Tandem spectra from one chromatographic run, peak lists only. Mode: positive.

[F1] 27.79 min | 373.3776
m=123.028 i=15
m=129.035 i=9
m=135.090 i=11
m=156.944 i=13
m=187.005 i=100
m=188.074 i=7
m=191.062 i=5
m=226.991 i=12
m=235.257 i=9
m=249.156 i=21
m=262.174 i=8
m=267.036 i=6
m=267.849 i=6
m=272.048 i=6
m=283.060 i=16
m=287.058 i=8
m=288.031 i=11
m=295.254 i=12
m=312.237 i=9
m=313.213 i=6
m=314.967 i=28
m=328.397 i=34
m=329.218 i=18
m=340.187 i=9
m=344.857 i=9
m=354.366 i=14
m=355.216 i=47
m=356.272 i=18

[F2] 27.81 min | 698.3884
m=191.163 i=8
m=273.066 i=6
m=452.063 i=28
m=508.279 i=48
m=520.482 i=6
m=527.433 i=10
m=574.553 i=5
m=577.568 i=4
m=578.486 i=12
m=586.193 i=4
m=595.756 i=5
m=599.510 i=38
m=600.530 i=80
m=601.188 i=9
m=613.054 i=9
m=627.508 i=7
m=638.292 i=5
m=642.284 i=100
m=653.407 i=36
m=663.380 i=4
m=666.556 i=5
m=680.490 i=12
m=681.332 i=5

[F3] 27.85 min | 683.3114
m=193.952 i=32
m=341.352 i=21
m=342.208 i=25
m=360.034 i=30
m=398.081 i=37
m=399.232 i=48
m=416.162 i=37
m=417.138 i=44
m=443.160 i=20
m=534.587 i=24
m=541.270 i=45
m=542.777 i=21
m=562.702 i=53
m=563.569 i=41
m=580.620 i=21
m=584.640 i=45
m=598.192 i=29
m=599.263 i=21
m=622.580 i=35
m=631.785 i=28
m=636.220 i=19
m=638.227 i=57
m=639.436 i=19
m=647.638 i=19
m=652.591 i=20
m=664.499 i=57
m=665.410 i=100
m=666.417 i=39

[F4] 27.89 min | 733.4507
m=128.953 i=13
m=165.880 i=7
m=184.073 i=100
m=185.079 i=13
m=191.142 i=30
m=214.847 i=7
m=302.197 i=6
m=371.780 i=6
m=492.151 i=7
m=569.046 i=7

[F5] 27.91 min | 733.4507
m=184.062 i=93
m=447.220 i=22
m=449.292 i=32
m=463.183 i=38
m=477.413 i=23
m=485.327 i=34
m=510.407 i=38
m=541.448 i=30
m=574.368 i=25
m=613.742 i=47
m=632.344 i=45
m=634.578 i=36
m=635.505 i=69
m=639.529 i=26
m=645.170 i=22
m=648.316 i=57
m=659.346 i=55
m=671.085 i=29
m=676.597 i=21
m=685.461 i=30
m=689.605 i=28
m=691.146 i=45
m=698.482 i=24
m=700.517 i=22
m=702.809 i=27
m=714.781 i=66
m=715.473 i=100
m=716.562 i=60

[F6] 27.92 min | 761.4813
m=135.080 i=10
m=149.096 i=4
m=151.075 i=31
m=184.073 i=80
m=185.077 i=9
m=191.143 i=100
m=207.137 i=30

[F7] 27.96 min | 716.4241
m=150.894 i=4
m=191.077 i=9
m=207.014 i=58
m=285.121 i=9
m=410.123 i=100
m=508.318 i=8
m=510.336 i=4
m=547.442 i=7
m=548.240 i=49
m=604.348 i=18
m=660.278 i=46
m=698.421 i=9
m=699.448 i=4

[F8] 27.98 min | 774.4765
m=184.016 i=28
m=352.256 i=7
m=364.040 i=10
m=365.280 i=12
m=390.412 i=7
m=398.227 i=18
m=416.381 i=7
m=465.214 i=6
m=504.769 i=9
m=533.565 i=8
m=568.286 i=6
m=589.688 i=10
m=626.803 i=12
m=631.666 i=21
m=632.383 i=12
m=634.610 i=10
m=676.545 i=49
m=682.057 i=10
m=714.338 i=13
m=720.506 i=8
m=731.574 i=16
m=738.440 i=9
m=742.833 i=16
m=745.620 i=8
m=754.505 i=12
m=756.461 i=100
m=757.647 i=27
m=771.110 i=7

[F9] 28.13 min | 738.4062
m=135.080 i=6
m=149.096 i=5
m=191.143 i=23
m=213.125 i=77
m=530.260 i=5
m=548.272 i=100
m=549.276 i=12
m=738.407 i=85

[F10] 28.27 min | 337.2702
m=119.105 i=5
m=123.105 i=9
m=151.071 i=8
m=162.102 i=4
m=170.122 i=5
m=181.085 i=6
m=199.192 i=4
m=204.924 i=6
m=233.116 i=4
m=236.270 i=5
m=237.186 i=7
m=245.222 i=8
m=246.209 i=6
m=251.053 i=5
m=275.109 i=6
m=277.274 i=10
m=278.284 i=5
m=281.228 i=42
m=300.145 i=7
m=301.286 i=9
m=307.326 i=56
m=309.172 i=6
m=319.213 i=100
m=320.141 i=12

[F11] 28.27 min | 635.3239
m=159.080 i=7
m=163.111 i=41
m=215.143 i=17
m=219.174 i=95
m=223.051 i=14
m=241.195 i=16
m=243.173 i=4
m=271.205 i=34
m=279.114 i=28
m=297.124 i=5
m=335.176 i=20
m=361.095 i=24
m=411.075 i=6
m=417.158 i=7
m=467.137 i=54
m=523.200 i=100
m=579.263 i=54
m=635.322 i=15

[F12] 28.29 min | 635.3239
m=219.111 i=19
m=241.145 i=10
m=271.204 i=6
m=523.204 i=23
m=579.272 i=100

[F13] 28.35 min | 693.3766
m=341.078 i=62
m=369.454 i=25
m=383.163 i=22
m=409.137 i=23
m=437.250 i=85
m=440.461 i=23
m=505.447 i=27
m=519.530 i=24
m=533.372 i=22
m=547.369 i=60
m=548.886 i=21
m=561.372 i=23
m=589.738 i=50
m=595.616 i=20
m=607.620 i=51
m=608.421 i=69
m=609.591 i=36
m=619.654 i=36
m=629.568 i=22
m=633.625 i=43
m=637.472 i=36
m=649.403 i=51
m=661.627 i=21
m=674.700 i=99
m=675.611 i=100
m=676.497 i=49
m=678.589 i=20
m=684.731 i=22

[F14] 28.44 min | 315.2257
m=125.093 i=7
m=128.992 i=6
m=133.015 i=10
m=149.175 i=8
m=155.143 i=5
m=156.007 i=5
m=157.018 i=5
m=166.006 i=6
m=171.219 i=5
m=185.100 i=8
m=191.122 i=5
m=205.942 i=6
m=213.232 i=13
m=215.215 i=10
m=229.984 i=17
m=240.017 i=9
m=241.174 i=37
m=243.303 i=4
m=255.036 i=8
m=259.084 i=8
m=269.259 i=11
m=270.065 i=34
m=283.331 i=5
m=288.177 i=4
m=297.131 i=100
m=298.123 i=17

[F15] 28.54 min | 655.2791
m=281.209 i=4
m=309.178 i=4
m=311.287 i=7
m=570.088 i=9
m=597.897 i=4
m=599.330 i=20
m=610.394 i=7
m=637.615 i=47
m=638.368 i=100

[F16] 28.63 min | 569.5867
m=128.952 i=4
m=284.294 i=47
m=285.297 i=100
m=286.301 i=48
m=409.960 i=4

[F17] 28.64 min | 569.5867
m=284.249 i=53
m=285.230 i=100
m=286.250 i=45

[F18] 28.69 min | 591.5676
m=284.322 i=9
m=306.339 i=48
m=307.301 i=100
m=308.323 i=48
m=310.170 i=4
m=428.318 i=5
m=449.492 i=5
m=506.362 i=8
m=531.316 i=4
m=573.535 i=60
m=574.466 i=32
m=582.243 i=7
m=583.043 i=7

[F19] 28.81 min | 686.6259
m=228.042 i=6
m=285.124 i=5
m=319.351 i=5
m=321.200 i=5
m=343.186 i=6
m=386.352 i=5
m=402.117 i=9
m=403.225 i=54
m=416.876 i=8
m=422.336 i=5
m=448.254 i=7
m=515.912 i=9
m=545.344 i=100
m=594.283 i=6
m=601.182 i=23
m=623.539 i=87
m=624.578 i=6
m=625.789 i=10
m=626.413 i=12
m=628.117 i=20
m=630.534 i=13
m=631.466 i=14
m=641.790 i=5
m=643.465 i=12
m=651.652 i=7
m=658.735 i=9
m=668.274 i=20
m=669.417 i=19

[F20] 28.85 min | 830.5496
m=184.013 i=18
m=362.146 i=5
m=496.350 i=17
m=634.472 i=6
m=771.454 i=8
m=794.551 i=12
m=812.544 i=100
m=813.334 i=4

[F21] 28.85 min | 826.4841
m=184.073 i=100
m=303.125 i=7
m=505.307 i=4
m=643.421 i=15
m=684.340 i=6
m=767.414 i=29

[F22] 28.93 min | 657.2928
m=184.992 i=22
m=237.094 i=47
m=268.249 i=44
m=280.201 i=31
m=293.362 i=20
m=299.261 i=21
m=311.148 i=21
m=318.385 i=23
m=342.305 i=89
m=371.420 i=21
m=372.268 i=62
m=373.312 i=48
m=374.199 i=20
m=420.146 i=22
m=435.424 i=18
m=536.787 i=37
m=559.748 i=25
m=571.743 i=28
m=572.851 i=69
m=573.472 i=18
m=590.638 i=57
m=595.879 i=34
m=627.247 i=24
m=636.754 i=25
m=638.549 i=40
m=639.508 i=100
m=642.795 i=19
m=646.950 i=23

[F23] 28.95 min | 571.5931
m=123.001 i=5
m=128.952 i=16
m=226.800 i=4
m=264.950 i=4
m=284.293 i=9
m=285.298 i=38
m=286.301 i=52
m=287.303 i=41
m=299.866 i=5
m=333.170 i=5
m=374.199 i=31
m=374.886 i=5
m=401.271 i=100
m=427.291 i=13
m=429.886 i=5
m=436.301 i=5
m=446.847 i=7
m=484.244 i=6
m=563.706 i=5

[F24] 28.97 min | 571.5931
m=231.002 i=13
m=237.101 i=14
m=253.217 i=12
m=281.078 i=16
m=290.284 i=32
m=291.209 i=12
m=323.896 i=20
m=347.254 i=13
m=361.355 i=17
m=372.413 i=63
m=398.021 i=21
m=401.373 i=24
m=423.096 i=31
m=430.671 i=35
m=449.341 i=16
m=454.968 i=12
m=458.487 i=23
m=466.336 i=24
m=487.219 i=21
m=497.368 i=20
m=515.702 i=45
m=527.291 i=13
m=535.519 i=52
m=543.564 i=33
m=544.184 i=25
m=549.861 i=73
m=553.563 i=100
m=556.078 i=42

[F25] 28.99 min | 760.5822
m=184.011 i=100
m=505.123 i=5
m=524.277 i=5
m=525.300 i=6
m=606.627 i=5
m=619.629 i=8
m=631.369 i=7
m=742.519 i=13
m=743.537 i=6

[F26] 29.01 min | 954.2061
m=549.347 i=7
m=580.272 i=100
m=646.602 i=6
m=669.290 i=5
m=712.421 i=5
m=747.050 i=5
m=768.592 i=8
m=786.604 i=8
m=812.650 i=9
m=813.700 i=5
m=833.948 i=7
m=834.627 i=11
m=855.830 i=9
m=856.652 i=7
m=865.732 i=6
m=866.506 i=33
m=867.460 i=28
m=869.378 i=9
m=893.584 i=16
m=894.652 i=10
m=910.050 i=9
m=917.716 i=11
m=919.060 i=6
m=922.808 i=5
m=935.668 i=19
m=936.730 i=30
m=944.587 i=7
m=945.217 i=15

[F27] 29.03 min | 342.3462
m=90.127 i=36
m=95.085 i=66
m=96.089 i=48
m=109.101 i=75
m=117.156 i=36
m=123.116 i=53
m=125.080 i=44
m=128.953 i=59
m=177.941 i=41
m=227.153 i=45
m=277.294 i=42
m=286.282 i=100
m=325.984 i=59

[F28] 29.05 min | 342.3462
m=158.942 i=34
m=207.160 i=46
m=231.085 i=42
m=272.270 i=57
m=286.206 i=55
m=298.828 i=53
m=306.309 i=33
m=324.313 i=100
m=333.140 i=26

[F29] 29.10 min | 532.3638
m=128.953 i=8
m=213.124 i=8
m=319.107 i=4
m=369.333 i=5
m=375.171 i=100
m=431.233 i=64
m=471.288 i=5
m=487.295 i=15
m=489.293 i=57

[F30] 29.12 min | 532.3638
m=431.265 i=25
m=471.342 i=24
m=487.326 i=100
m=489.387 i=15
m=514.417 i=12

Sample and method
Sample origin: Mus musculus
MS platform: LTQ Orbitrap Velos
Preparation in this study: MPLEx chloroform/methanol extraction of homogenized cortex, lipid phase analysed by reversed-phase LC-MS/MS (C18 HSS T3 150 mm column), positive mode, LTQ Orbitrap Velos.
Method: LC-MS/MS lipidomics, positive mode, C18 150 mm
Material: brain cortex
Time: 4 days
Treatment: mock (PBS)
Extract: MPLEx chloroform/methanol, lipid phase
Strain: C57BL/6J
Data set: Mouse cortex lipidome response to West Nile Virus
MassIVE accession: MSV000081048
